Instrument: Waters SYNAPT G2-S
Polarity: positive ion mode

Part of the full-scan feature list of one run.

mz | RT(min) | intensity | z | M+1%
119.957 | 10.69 | 1.3e3 | - | -
796.735 | 10.69 | 1.0e3 | - | -
885.684 | 10.69 | 6.4e2 | - | -
210.134 | 10.69 | 5.6e2 | - | -
143.959 | 10.71 | 1.2e3 | - | -
909.722 | 10.71 | 9.6e2 | - | -
302.078 | 10.71 | 9.3e2 | - | -
114.965 | 10.71 | 7.0e2 | - | -
133.076 | 10.71 | 6.7e2 | - | -
606.386 | 10.71 | 6.3e2 | - | -
626.426 | 10.71 | 5.9e2 | - | -
801.627 | 10.71 | 5.6e2 | - | -
644.333 | 10.71 | 5.5e2 | - | -
313.273 | 10.73 | 2.6e3 | - | -
471.364 | 10.73 | 1.5e3 | - | -
399.354 | 10.73 | 9.8e2 | - | -
118.086 | 10.73 | 8.7e2 | - | -
901.742 | 10.73 | 7.4e2 | - | -
341.245 | 10.75 | 1.6e3 | - | -
207.017 | 10.75 | 1.1e3 | - | -
156.991 | 10.75 | 1.1e3 | - | -
222.135 | 10.75 | 8.0e2 | - | -
155.974 | 10.75 | 6.7e2 | - | -
349.183 | 10.75 | 6.3e2 | - | -
703.506 | 10.75 | 6.2e2 | - | -
255.134 | 10.75 | 5.7e2 | - | -
913.739 | 10.75 | 5.6e2 | - | -
813.685 | 10.77 | 2.9e3 | - | -
184.001 | 10.77 | 2.4e3 | - | -
105.954 | 10.77 | 1.7e3 | - | -
184.073 | 10.77 | 1.6e3 | - | -
171.978 | 10.77 | 1.5e3 | - | -
128.961 | 10.77 | 1.4e3 | - | -
835.667 | 10.77 | 7.1e2 | - | -
156.132 | 10.77 | 6.6e2 | - | -
212.092 | 10.77 | 6.4e2 | - | -
910.788 | 10.77 | 5.9e2 | - | -
164.102 | 10.79 | 8.8e2 | - | -
789.675 | 10.79 | 7.9e2 | - | -
241.235 | 10.79 | 7.7e2 | - | -
